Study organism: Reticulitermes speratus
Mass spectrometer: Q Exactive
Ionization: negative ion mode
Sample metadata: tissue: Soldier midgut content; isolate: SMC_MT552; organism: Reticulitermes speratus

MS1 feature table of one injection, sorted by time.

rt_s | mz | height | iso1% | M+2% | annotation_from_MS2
156 | 336.8587 | 1.2e5 | - | - |
156 | 225.8969 | 1.1e5 | - | - |
156 | 319.9055 | 7.0e4 | - | - |
156 | 221.0242 | 6.9e4 | - | - |
156 | 239.9490 | 6.5e4 | - | - |
156 | 505.8003 | 6.3e4 | - | - |
156 | 521.7733 | 6.1e4 | - | - |
156 | 443.8306 | 5.9e4 | - | - |
156 | 437.8136 | 4.8e4 | - | - |
156 | 281.0098 | 4.1e4 | - | - |
157 | 420.8408 | 1.6e5 | 18 | - |
157 | 363.8928 | 9.4e4 | - | - |
157 | 233.9304 | 5.7e4 | - | - |
157 | 395.8639 | 5.5e4 | - | - |
157 | 407.8614 | 5.3e4 | - | - |
157 | 424.8177 | 4.9e4 | - | - |
157 | 550.7983 | 4.4e4 | - | - |
160 | 233.1543 | 4.9e5 | 17 | - |
160 | 391.8875 | 1.6e5 | - | - |
160 | 433.8710 | 6.0e4 | - | - |
160 | 488.8278 | 5.7e4 | - | - |
165 | 323.9001 | 1.8e5 | - | - |
167 | 371.9006 | 8.0e4 | - | - |
169 | 420.2503 | 2.4e5 | 25 | - |
169 | 374.2445 | 1.3e5 | - | - |
169 | 387.8930 | 6.5e4 | - | - |
169 | 459.8746 | 4.8e4 | - | - |
172 | 306.0765 | 8.9e4 | - | - |
174 | 334.9394 | 9.8e4 | - | - |
174 | 412.8521 | 4.1e4 | 41 | - |
176 | 338.9159 | 4.0e4 | - | - |
178 | 440.9110 | 8.5e4 | - | - |
178 | 250.1447 | 6.1e4 | - | - |
183 | 303.9134 | 7.7e4 | - | - |
186 | 362.9339 | 9.0e4 | - | - |
186 | 378.9076 | 4.2e4 | - | - |
192 | 222.9843 | 9.4e4 | - | - |
197 | 224.9648 | 4.8e4 | - | - |
205 | 375.8431 | 7.6e4 | - | - |
208 | 521.7736 | 4.8e4 | - | - |
213 | 293.1759 | 5.5e5 | 20 | - |
213 | 409.1443 | 8.7e4 | - | - |
213 | 236.1050 | 7.9e4 | - | - |
213 | 361.1631 | 7.4e4 | - | - |
213 | 438.0974 | 4.9e4 | - | - |
215 | 270.9709 | 2.2e5 | - | - |
219 | 298.9236 | 4.3e4 | - | - |
230 | 250.9796 | 1.0e5 | - | - |
230 | 366.9113 | 8.0e4 | - | - |
230 | 257.9542 | 7.7e4 | - | - |
242 | 328.9035 | 4.6e4 | - | - |
244 | 260.9162 | 4.1e4 | - | - |
254 | 256.9550 | 1.3e6 | 2 | - |
270 | 280.9407 | 6.4e4 | - | - |
275 | 272.9674 | 5.9e4 | - | - |
280 | 266.9520 | 1.1e5 | - | - |
282 | 288.9269 | 5.0e4 | - | - |
296 | 469.8299 | 4.4e4 | - | - |
300 | 228.9598 | 1.3e5 | - | - |
302 | 294.9466 | 1.2e5 | - | - |
309 | 242.9756 | 4.9e4 | - | - |
317 | 327.8771 | 6.3e4 | - | - |
344 | 336.9306 | 5.3e4 | - | - |
352 | 324.9423 | 4.3e4 | - | - |
362 | 254.9565 | 1.6e5 | - | - |
364 | 265.1479 | 1.4e6 | 12 | 4 |
364 | 333.1353 | 1.1e5 | 18 | - |
364 | 350.1254 | 4.4e4 | - | - |
364 | 411.0773 | 4.0e4 | - | - |
373 | 297.1528 | 1.3e5 | - | - |
382 | 336.8585 | 1.3e5 | - | - |
390 | 258.9519 | 6.0e4 | - | - |
397 | 297.1528 | 9.3e4 | 15 | - |
398 | 324.9079 | 4.3e4 | - | - |
408 | 424.8673 | 4.1e4 | - | - |
427 | 354.0610 | 4.7e4 | - | - |
437 | 253.9602 | 5.1e4 | - | - |
462 | 309.1742 | 7.1e4 | - | - |
480 | 311.1687 | 4.3e5 | 17 | 5 |
480 | 379.1555 | 4.7e4 | - | - |
514 | 311.1687 | 2.7e5 | 16 | - |
514 | 308.9353 | 7.0e4 | - | - |
527 | 346.0555 | 4.8e4 | - | - |
530 | 336.8588 | 1.4e5 | - | - |
530 | 466.8160 | 6.8e4 | - | - |
530 | 404.8466 | 4.5e4 | - | - |
538 | 595.2883 | 5.9e4 | 27 | - |
545 | 342.9472 | 5.0e4 | - | - |
548 | 320.8861 | 3.0e5 | 5 | - |
548 | 336.8586 | 2.7e5 | 13 | 36 |
548 | 307.8559 | 2.6e5 | - | - |
548 | 278.9025 | 1.5e5 | - | - |
548 | 258.9159 | 1.4e5 | - | - |
548 | 346.8897 | 1.1e5 | - | - |
548 | 472.8336 | 9.7e4 | - | - |
548 | 388.8738 | 9.1e4 | - | - |
548 | 335.8618 | 8.6e4 | - | - |
548 | 466.8163 | 7.8e4 | - | - |
548 | 521.7733 | 6.7e4 | - | - |
548 | 340.8356 | 5.9e4 | - | - |
548 | 404.8463 | 5.6e4 | - | - |
548 | 534.8039 | 5.0e4 | - | - |
548 | 437.8132 | 5.0e4 | - | - |
548 | 386.8415 | 4.6e4 | - | - |
548 | 505.8005 | 4.1e4 | - | - |
548 | 498.7837 | 4.0e4 | - | - |
556 | 660.7093 | 4.5e4 | - | - |
600 | 325.1841 | 5.1e5 | 21 | 4 |
600 | 393.1715 | 4.7e4 | - | - |
601 | 361.1667 | 5.9e4 | - | - |
603 | 293.1793 | 5.1e5 | 16 | 5 |
607 | 666.0593 | 5.4e4 | - | - |
614 | 479.1665 | 4.6e4 | - | - |
619 | 297.2434 | 8.6e4 | - | - |
639 | 666.0592 | 6.8e4 | - | - |
640 | 325.1841 | 2.4e5 | 19 | - |
644 | 564.3299 | 6.2e4 | 34 | - |
653 | 416.3378 | 4.6e4 | - | - |
660 | 254.9757 | 5.9e4 | - | - |
661 | 500.2781 | 4.6e4 | - | - |
670 | 476.2775 | 1.4e5 | 26 | - |
682 | 438.2621 | 2.2e5 | 22 | - |
689 | 792.8971 | 6.2e4 | - | - |
696 | 698.9102 | 8.6e4 | - | - |
704 | 407.2913 | 5.1e4 | - | - |
707 | 431.2910 | 8.2e4 | 22 | - |
714 | 349.2052 | 3.9e5 | 20 | 5 |
716 | 417.1924 | 5.4e4 | - | - |
719 | 528.2724 | 3.3e5 | 28 | - |
719 | 476.2776 | 9.2e4 | 36 | - |
728 | 339.1996 | 3.8e5 | 23 | 6 |
728 | 407.1871 | 4.1e4 | - | - |
729 | 241.8918 | 4.0e4 | - | - |
735 | 504.2728 | 7.2e5 | 24 | 6 |
735 | 572.2600 | 8.3e4 | - | - |
748 | 471.2660 | 6.1e4 | 43 | - |
758 | 540.3301 | 5.9e4 | 34 | - |
760 | 551.3067 | 4.0e4 | - | - |
772 | 339.1997 | 1.7e5 | 27 | - |
815 | 383.2914 | 4.7e4 | - | - |
819 | 566.3458 | 2.5e5 | 30 | 6 | LPC 18:1, C26H52NO7P [M+HCOO]-
845 | 452.2781 | 4.7e4 | - | - |
849 | 478.2934 | 5.1e5 | 25 | 4 | LPE 18:1, C23H46NO7P [M-H]-
849 | 546.2809 | 5.5e4 | - | - |
867 | 321.2104 | 1.0e5 | - | - |
873 | 566.3457 | 1.4e5 | 34 | - |
882 | 409.3070 | 4.2e5 | 27 | - |
882 | 306.9374 | 1.3e5 | - | - |
882 | 477.2943 | 6.8e4 | - | - |
893 | 473.2818 | 9.7e4 | 29 | - |
898 | 546.2810 | 4.1e4 | - | - |
900 | 478.2932 | 3.6e5 | 25 | 5 |
904 | 489.2777 | 4.0e4 | - | - |
908 | 313.0542 | 6.9e4 | - | - |
910 | 506.2878 | 1.1e6 | 27 | 5 |
910 | 574.2756 | 1.4e5 | 28 | - |
910 | 636.2462 | 5.6e4 | - | - |
910 | 590.2495 | 5.1e4 | - | - |
926 | 409.3069 | 7.2e4 | 24 | - |
945 | 506.2880 | 1.8e5 | 31 | - |
955 | 466.2933 | 6.6e4 | - | - |
967 | 336.8588 | 1.9e5 | - | - |
967 | 472.8341 | 8.3e4 | - | - |
967 | 466.8161 | 6.6e4 | - | - |
967 | 456.8616 | 6.3e4 | - | - |
967 | 404.8468 | 5.2e4 | - | - |
967 | 488.8080 | 4.8e4 | - | - |
967 | 443.8307 | 4.8e4 | - | - |
967 | 521.7736 | 4.7e4 | - | - |
967 | 534.8039 | 4.6e4 | - | - |
1003 | 248.9094 | 4.4e4 | - | - |
1006 | 489.2771 | 9.8e4 | 33 | - |
1024 | 271.0073 | 5.6e4 | - | - |
1029 | 497.3955 | 6.0e4 | - | - |
1034 | 336.8588 | 3.1e5 | - | - |
1034 | 307.8561 | 2.3e5 | - | - |
1034 | 472.8340 | 1.1e5 | - | - |
1034 | 466.8161 | 1.1e5 | - | - |
1034 | 335.8617 | 1.0e5 | - | - |
1034 | 326.9041 | 1.0e5 | - | - |
1034 | 338.8587 | 7.3e4 | - | - |
1034 | 375.8433 | 6.9e4 | - | - |
1034 | 534.8041 | 6.7e4 | 24 | - |
1034 | 404.8471 | 6.7e4 | 21 | - |
1034 | 488.8084 | 6.1e4 | - | - |
1034 | 342.8773 | 5.2e4 | - | - |
1034 | 349.8671 | 4.6e4 | - | - |
1034 | 521.7747 | 4.2e4 | - | - |
1058 | 720.4455 | 8.2e4 | - | - |
1093 | 664.4193 | 6.5e4 | 43 | - |
1098 | 632.3929 | 1.4e5 | 36 | - |
1113 | 480.3091 | 5.8e4 | - | - |
1114 | 500.2072 | 4.0e4 | - | - |
1157 | 452.3741 | 4.9e4 | - | - |
1168 | 304.9142 | 1.9e5 | - | - |
1225 | 532.3403 | 1.9e5 | 26 | - |
1225 | 336.8590 | 4.0e4 | - | - |
1260 | 299.2591 | 5.4e4 | - | - |
1270 | 690.2933 | 6.9e4 | - | - |
1270 | 532.3402 | 6.3e4 | - | - |
